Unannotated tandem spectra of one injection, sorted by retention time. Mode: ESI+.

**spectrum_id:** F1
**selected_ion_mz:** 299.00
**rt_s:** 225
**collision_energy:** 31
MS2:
150.18,100

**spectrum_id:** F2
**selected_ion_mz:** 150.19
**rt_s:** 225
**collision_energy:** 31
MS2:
122.22,12
123.19,5
130.09,15
131.09,96
132.16,100
133.16,16
148.48,3
150.18,24

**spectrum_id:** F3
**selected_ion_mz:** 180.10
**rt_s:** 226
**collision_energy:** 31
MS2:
59.11,1
119.17,4
121.17,6
132.15,4
133.09,20
134.14,22
135.12,4
151.08,2
152.17,1
161.11,29
162.26,10
163.12,100

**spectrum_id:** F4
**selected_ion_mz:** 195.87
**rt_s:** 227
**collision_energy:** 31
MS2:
89.12,1
133.18,2
134.14,1
135.13,1
137.24,1
149.09,3
150.15,1
151.00,2
154.10,2
163.89,100
167.10,2
168.18,1
177.09,7
178.04,8
179.11,7
181.89,1

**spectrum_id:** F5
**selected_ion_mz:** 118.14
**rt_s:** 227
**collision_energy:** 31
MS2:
72.10,100
100.15,2

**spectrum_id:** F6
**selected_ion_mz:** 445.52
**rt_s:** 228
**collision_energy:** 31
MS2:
133.19,2
177.14,1
207.55,2
221.06,2
229.76,4
251.63,6
273.50,6
295.63,10
317.51,2
339.65,3
383.45,1
384.55,2
392.69,2
414.64,3
415.29,1
428.33,100
436.68,72
437.30,4

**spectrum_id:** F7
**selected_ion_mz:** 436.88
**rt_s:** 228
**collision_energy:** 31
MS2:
133.15,14
177.09,18
199.10,22
207.63,9
221.04,51
229.54,14
243.05,58
243.66,6
251.53,17
265.01,30
273.50,9
287.04,17
308.99,15
384.32,22
392.67,7
406.14,18
409.22,9
428.14,100

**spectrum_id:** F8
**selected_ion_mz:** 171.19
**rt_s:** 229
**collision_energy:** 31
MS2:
72.06,12
89.08,100
152.09,3
153.14,3

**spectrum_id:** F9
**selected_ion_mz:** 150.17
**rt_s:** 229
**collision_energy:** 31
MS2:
88.15,1
104.17,3
105.24,1
107.17,9
109.09,2
117.10,1
121.01,25
122.15,27
123.15,81
130.09,17
131.09,96
132.10,100
133.05,21
148.06,2
150.19,18

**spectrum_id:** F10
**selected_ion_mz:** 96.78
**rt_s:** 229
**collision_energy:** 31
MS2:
55.21,46
67.17,15
68.47,5
69.13,93
79.13,100

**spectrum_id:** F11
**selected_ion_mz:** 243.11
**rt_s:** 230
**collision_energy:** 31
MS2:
172.10,100
173.20,11
190.04,1
198.08,71
199.10,12
200.06,85
201.16,9
216.16,18
217.24,2
225.90,29
227.04,3
243.11,13

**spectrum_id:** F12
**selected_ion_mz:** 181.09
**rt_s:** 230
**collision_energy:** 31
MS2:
132.31,4
133.16,62
134.16,100
135.19,20
136.15,1
149.06,31
161.06,2
162.06,4
163.07,5

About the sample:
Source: Rattus norvegicus
MS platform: Thermo Q Exactive Orbitrap
Study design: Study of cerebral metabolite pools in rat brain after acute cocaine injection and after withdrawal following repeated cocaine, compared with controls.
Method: positive mode, reversed phase C18-PFP
Material: brain tissue
Sample: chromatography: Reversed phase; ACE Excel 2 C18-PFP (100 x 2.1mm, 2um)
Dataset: Cocaine administration and withdrawal
